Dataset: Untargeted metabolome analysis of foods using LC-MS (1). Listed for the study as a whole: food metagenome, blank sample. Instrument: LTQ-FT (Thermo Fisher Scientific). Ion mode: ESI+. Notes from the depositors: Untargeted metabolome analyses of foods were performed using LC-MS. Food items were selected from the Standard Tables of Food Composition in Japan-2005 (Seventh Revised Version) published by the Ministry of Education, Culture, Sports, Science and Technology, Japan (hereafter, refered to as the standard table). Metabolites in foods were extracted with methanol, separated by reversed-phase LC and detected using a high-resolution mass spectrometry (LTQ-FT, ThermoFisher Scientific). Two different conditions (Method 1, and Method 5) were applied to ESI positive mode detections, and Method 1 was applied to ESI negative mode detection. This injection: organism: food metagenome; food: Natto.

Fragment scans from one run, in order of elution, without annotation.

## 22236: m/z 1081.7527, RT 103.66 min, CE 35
Ion m/z,intensity (%)
701.1207,26
730.5196,23
739.9194,50
884.5630,48
951.3357,24
992.5049,21
1007.9508,34
1023.5427,84
1062.6252,51
1063.8317,100

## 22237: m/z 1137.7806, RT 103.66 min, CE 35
Ion m/z,intensity (%)
511.1636,100
513.8358,60
800.3340,62
822.1956,64
848.7841,75
1025.6118,53
1104.0159,47
1107.1730,42
1120.6924,84
1121.9539,60

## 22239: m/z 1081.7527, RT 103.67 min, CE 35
Ion m/z,intensity (%)
707.9803,100
902.3878,59
971.7207,90
1025.7795,25
1047.3920,85
1065.3103,95

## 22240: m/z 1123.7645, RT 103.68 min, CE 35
Ion m/z,intensity (%)
753.3831,100
832.4888,27
839.4998,32

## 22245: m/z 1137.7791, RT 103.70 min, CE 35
Ion m/z,intensity (%)
759.2688,38
860.8732,100
907.1519,86
908.7657,82

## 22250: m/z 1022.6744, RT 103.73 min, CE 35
Ion m/z,intensity (%)
441.3161,20
582.3627,13
671.5117,32
681.3347,16
685.4904,100
794.4832,15
863.4297,15
891.5801,25
909.4962,22
1004.5137,64

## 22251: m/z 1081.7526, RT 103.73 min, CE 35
Ion m/z,intensity (%)
558.5385,27
713.7336,58
738.7482,40
792.7989,52
908.0510,30
923.7574,30
1015.8062,34
1046.7538,61
1064.0168,84
1064.8679,100

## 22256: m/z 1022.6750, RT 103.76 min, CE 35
Ion m/z,intensity (%)
582.3279,18
667.4218,15
671.5024,36
681.5583,14
685.5061,100
794.4003,15
863.4374,15
891.3938,24
909.5718,26
1004.6764,81

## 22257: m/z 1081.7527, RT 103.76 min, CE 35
Ion m/z,intensity (%)
417.4158,13
506.9066,20
717.5874,21
731.7702,22
740.5109,30
877.2688,28
923.5272,14
1023.5863,28
1046.6803,18
1064.5948,100

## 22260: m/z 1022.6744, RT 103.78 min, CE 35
Ion m/z,intensity (%)
441.3272,21
582.4154,31
671.4813,47
681.4385,21
685.5227,100
794.4722,31
863.4459,26
891.7698,23
909.5453,25
1004.5125,85

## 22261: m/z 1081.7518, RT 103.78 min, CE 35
Ion m/z,intensity (%)
523.5208,30
540.3711,26
700.5486,25
703.5938,54
732.8055,42
740.7202,24
810.2869,32
1046.8751,17
1058.6863,14
1064.4303,100

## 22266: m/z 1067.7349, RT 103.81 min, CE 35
Ion m/z,intensity (%)
457.7888,39
515.4384,13
578.2513,13
592.4375,18
703.3927,100
751.6823,14
788.5668,14
842.2817,14
955.3937,22
1050.9248,22

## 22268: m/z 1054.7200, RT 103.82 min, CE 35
Ion m/z,intensity (%)
456.4547,83
570.4503,46
611.6655,60
701.6031,52
703.0234,91
808.6061,86
894.6774,41
905.2286,52
940.2740,38
941.7686,100

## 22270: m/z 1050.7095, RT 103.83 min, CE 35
Ion m/z,intensity (%)
569.3435,26
597.4331,28
699.5977,53
700.6007,100
701.6051,56
805.6184,24
893.4547,50
920.5431,31
921.5952,33
1034.7313,80

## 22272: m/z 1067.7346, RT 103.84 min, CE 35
Ion m/z,intensity (%)
588.3190,17
628.3644,15
691.1471,16
703.5290,100
709.4585,33
777.9510,14
840.6456,19
937.4379,33
1022.7257,15
1050.7032,79

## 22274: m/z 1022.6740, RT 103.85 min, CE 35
Ion m/z,intensity (%)
441.2112,23
671.3613,24
672.4583,66
685.3721,34
686.4901,78
864.5565,24
891.8965,25
892.7474,28
910.6990,26
1005.6172,100

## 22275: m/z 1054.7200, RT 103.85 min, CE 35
Ion m/z,intensity (%)
329.3192,54
570.6123,62
700.8272,100
937.7263,50
941.8063,67
953.5055,47
955.7178,54
1005.2969,69
1035.7170,56
1036.6044,71

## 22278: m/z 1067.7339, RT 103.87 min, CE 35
Ion m/z,intensity (%)
512.6226,32
543.6963,29
797.6166,23
839.4550,54
936.4739,54
939.6285,15
973.6927,56
979.3274,13
1031.4489,37
1050.0441,100

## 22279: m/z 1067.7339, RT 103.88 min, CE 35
Ion m/z,intensity (%)
592.2567,6
610.4537,11
685.4307,9
691.3118,6
703.3973,100
709.2661,8
727.4062,11
937.1248,6
955.4836,9
1050.6006,72

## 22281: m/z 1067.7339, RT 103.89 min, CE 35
Ion m/z,intensity (%)
572.4106,20
628.5484,21
686.3099,28
703.4208,88
704.4614,100
710.4280,24
938.5930,25
956.6400,38
1051.1958,21
1051.8081,53

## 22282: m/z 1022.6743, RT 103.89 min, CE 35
Ion m/z,intensity (%)
441.3416,26
671.4625,71
672.5607,67
685.4391,74
686.4178,66
795.4801,27
892.5387,44
910.5182,28
1004.7429,77
1005.6166,100

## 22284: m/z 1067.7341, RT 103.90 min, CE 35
Ion m/z,intensity (%)
398.2856,36
582.1716,23
725.5777,23
755.9382,18
949.5569,33
953.7858,24
1035.7878,37
1040.0985,28
1049.3408,100
1050.0403,28

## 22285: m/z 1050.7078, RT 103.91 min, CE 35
Ion m/z,intensity (%)
568.4003,10
596.4061,8
681.5350,9
699.4561,100
709.3232,12
822.5210,9
891.5609,13
919.6041,21
937.5908,17
1032.6051,62

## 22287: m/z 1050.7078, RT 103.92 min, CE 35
Ion m/z,intensity (%)
455.2313,11
568.2998,11
610.4178,11
699.4292,100
700.4490,71
919.5173,17
920.5914,22
938.6399,17
1032.5688,28
1033.6827,58

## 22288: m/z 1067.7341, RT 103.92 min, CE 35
Ion m/z,intensity (%)
541.0178,19
645.5544,15
657.5443,19
689.5007,13
703.4165,67
704.5109,100
799.7212,13
909.4019,20
956.1642,26
1051.6061,51

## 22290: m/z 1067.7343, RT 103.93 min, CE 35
Ion m/z,intensity (%)
461.5545,50
480.4732,82
539.6905,100
561.4041,35
588.4307,52
769.6996,35
853.3761,63
1049.9781,39

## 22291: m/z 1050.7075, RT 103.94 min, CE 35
Ion m/z,intensity (%)
568.2991,7
596.4316,8
699.5531,100
709.3895,11
822.6183,9
891.4647,17
919.5748,18
923.5100,7
937.4056,15
1032.7306,55

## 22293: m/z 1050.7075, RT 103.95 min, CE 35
Ion m/z,intensity (%)
455.3983,12
681.4081,13
699.4705,100
700.4489,55
919.5326,24
920.5685,21
937.7739,15
938.6163,13
1032.5634,34
1033.6416,58

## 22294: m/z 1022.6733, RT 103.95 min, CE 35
Ion m/z,intensity (%)
441.2453,29
582.3048,31
671.4826,89
672.5123,52
685.4716,99
686.4640,73
891.4202,30
892.4835,36
1004.7200,73
1005.7488,100

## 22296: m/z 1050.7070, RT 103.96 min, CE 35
Ion m/z,intensity (%)
568.4304,9
610.3901,11
681.6805,11
685.4718,11
699.5228,100
822.5161,13
891.4835,13
919.4883,23
937.5367,17
1032.5457,63

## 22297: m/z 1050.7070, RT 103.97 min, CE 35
Ion m/z,intensity (%)
596.3682,14
685.3754,14
699.4747,100
700.4830,79
892.5747,14
919.5505,15
920.5287,24
937.5577,15
1032.6274,47
1033.6182,73

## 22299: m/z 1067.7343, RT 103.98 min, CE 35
Ion m/z,intensity (%)
359.9421,46
486.3040,36
573.2902,34
704.3699,62
849.0122,43
953.2620,53
955.2451,97
1033.9105,44
1051.9636,100
1052.7438,33

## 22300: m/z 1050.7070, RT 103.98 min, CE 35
Ion m/z,intensity (%)
611.3530,17
685.3454,18
699.4761,57
700.4634,100
701.5090,21
892.4729,20
920.5427,23
938.4010,30
1033.5729,93
1034.6747,57

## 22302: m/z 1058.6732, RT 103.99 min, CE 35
Ion m/z,intensity (%)
463.3794,22
594.5255,14
707.5247,78
742.5906,16
814.5957,100
828.5870,16
945.6720,50
986.7030,25
1030.8158,15
1040.7338,13

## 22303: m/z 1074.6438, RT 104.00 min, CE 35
Ion m/z,intensity (%)
723.4889,95
724.6293,33
816.5421,23
830.4648,100
831.5786,75
961.6376,50
962.6648,39
976.6617,23
1002.7578,25
1056.7061,20

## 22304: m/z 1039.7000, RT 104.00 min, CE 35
Ion m/z,intensity (%)
598.4062,34
685.4294,29
686.4432,68
687.4667,100
688.5160,50
810.5354,26
907.4613,32
908.5586,28
1020.4888,77
1021.5815,76

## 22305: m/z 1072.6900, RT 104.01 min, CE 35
Ion m/z,intensity (%)
463.3418,26
707.6719,22
721.6322,87
756.6840,17
814.7704,51
828.5529,100
945.7159,16
959.7982,50
1000.7405,30
1054.8188,18

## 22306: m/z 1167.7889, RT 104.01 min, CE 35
Ion m/z,intensity (%)
690.6854,18
755.1724,33
907.3236,17
924.6118,31
965.7836,16
1020.9159,18
1025.8538,56
1042.8329,25
1107.0182,13
1150.0405,100

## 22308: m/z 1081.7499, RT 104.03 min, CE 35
Ion m/z,intensity (%)
730.6518,31
738.8897,8
739.7141,12
823.5686,19
837.8048,8
963.4977,14
1022.4617,10
1045.9563,15
1063.7556,100
1064.5359,15

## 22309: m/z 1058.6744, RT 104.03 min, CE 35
Ion m/z,intensity (%)
463.3149,23
594.4922,15
707.6248,86
742.6945,16
814.5619,100
828.5710,18
945.6858,46
986.7462,24
1030.7578,16
1040.6968,16

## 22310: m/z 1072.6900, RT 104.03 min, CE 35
Ion m/z,intensity (%)
463.2620,20
594.4291,28
707.5739,42
721.5099,54
814.6125,56
828.5712,100
945.8143,21
959.6715,53
1000.8512,38
1044.7383,21

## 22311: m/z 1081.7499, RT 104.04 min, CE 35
Ion m/z,intensity (%)
441.3966,33
573.2723,22
703.5951,43
704.4691,21
741.5905,22
793.4464,38
802.6869,32
815.5234,16
952.6110,22
1065.5565,100

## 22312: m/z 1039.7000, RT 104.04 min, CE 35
Ion m/z,intensity (%)
597.1796,18
685.7115,22
686.4620,75
687.4758,98
688.4907,52
908.4532,21
924.8828,22
926.0933,27
1020.6711,38
1021.6211,100

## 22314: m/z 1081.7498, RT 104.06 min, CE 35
Ion m/z,intensity (%)
329.7614,9
546.6871,11
619.4165,5
627.3958,6
658.3582,8
715.0914,5
738.8933,20
853.6064,9
906.0820,18
1063.8875,100

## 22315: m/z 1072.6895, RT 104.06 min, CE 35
Ion m/z,intensity (%)
463.3882,38
594.4467,20
707.6152,62
721.5989,47
756.5740,18
814.5719,50
828.5713,100
959.6938,62
1000.7408,32
1044.7732,18

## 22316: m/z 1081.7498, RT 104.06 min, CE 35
Ion m/z,intensity (%)
441.9379,33
607.1769,19
685.6971,20
703.3463,91
704.5522,100
838.9012,20
952.3689,27
969.7938,22
1065.1824,77
1065.8772,92

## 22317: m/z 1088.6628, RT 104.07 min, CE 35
Ion m/z,intensity (%)
479.2270,15
610.4458,11
723.4734,44
737.6311,23
830.4921,39
844.4982,100
975.7129,43
1016.7473,32
1060.7468,22
1070.8279,12

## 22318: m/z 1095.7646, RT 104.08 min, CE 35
Ion m/z,intensity (%)
413.4781,16
438.0042,31
739.5665,20
753.4648,15
865.6179,17
1018.9806,20
1032.3296,9
1036.4976,100
1037.7970,13
1077.6196,39

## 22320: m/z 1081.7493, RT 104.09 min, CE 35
Ion m/z,intensity (%)
485.4874,12
536.7045,10
542.8748,17
695.8688,14
753.6335,16
778.7175,19
949.5073,22
1019.7113,13
1045.8077,36
1063.7834,100

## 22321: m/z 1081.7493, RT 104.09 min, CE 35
Ion m/z,intensity (%)
606.5394,17
703.4710,100
704.5009,53
821.3629,20
837.8170,26
839.4606,18
906.6610,16
952.3722,18
970.5298,20
1065.6093,59

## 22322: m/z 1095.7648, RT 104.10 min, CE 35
Ion m/z,intensity (%)
517.3826,10
752.7484,10
753.5829,7
807.3894,12
930.9199,12
997.4231,7
1036.5779,27
1037.9801,10
1059.5634,61
1077.8064,100

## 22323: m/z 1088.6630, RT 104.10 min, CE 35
Ion m/z,intensity (%)
479.2189,12
723.4850,54
737.5582,20
772.6746,14
830.6046,19
844.4888,100
975.8246,34
1016.6777,21
1060.7078,18
1070.7463,10

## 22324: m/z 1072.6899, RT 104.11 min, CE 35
Ion m/z,intensity (%)
463.3147,35
707.5340,83
708.5629,33
814.5178,21
828.5795,100
829.5808,74
959.5876,52
960.6976,35
1000.7430,23
1001.7422,23

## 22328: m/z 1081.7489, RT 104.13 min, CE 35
Ion m/z,intensity (%)
386.7668,44
441.2788,40
529.5978,61
574.2135,41
624.4771,73
703.6937,100
737.1906,31
739.9222,29
951.6840,32
953.5487,31

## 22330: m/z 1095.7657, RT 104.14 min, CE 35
Ion m/z,intensity (%)
685.7499,14
753.7961,5
997.9907,6
1018.6489,6
1019.7798,12
1036.5272,100
1037.7546,37
1059.8110,5
1076.7048,23
1077.6951,31

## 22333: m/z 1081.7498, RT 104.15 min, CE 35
Ion m/z,intensity (%)
511.3481,55
637.3044,46
642.5024,100
693.0486,67
741.4181,41
834.5391,47
876.4152,43
951.4077,93
967.5771,51
1064.5741,98

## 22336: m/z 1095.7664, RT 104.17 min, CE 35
Ion m/z,intensity (%)
745.4660,53
754.5466,52
856.6375,19
925.6201,20
1036.9453,44
1037.5978,30
1038.4954,54
1060.7722,36
1061.4932,29
1078.6483,100

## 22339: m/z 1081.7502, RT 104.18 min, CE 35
Ion m/z,intensity (%)
312.9240,37
455.0830,31
460.3956,31
477.1308,35
703.4952,69
747.5623,28
835.5312,50
836.6547,30
951.5804,100
1064.5107,61

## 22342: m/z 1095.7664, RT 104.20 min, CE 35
Ion m/z,intensity (%)
607.4343,15
711.1523,17
731.9662,13
745.5494,16
840.0601,12
998.7482,16
1037.6943,36
1038.7930,25
1077.7728,35
1078.6929,100

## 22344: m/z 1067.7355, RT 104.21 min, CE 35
Ion m/z,intensity (%)
296.7710,15
410.8585,28
538.6656,17
609.6718,37
693.8732,32
765.1774,25
885.4985,21
909.0923,35
981.7273,100
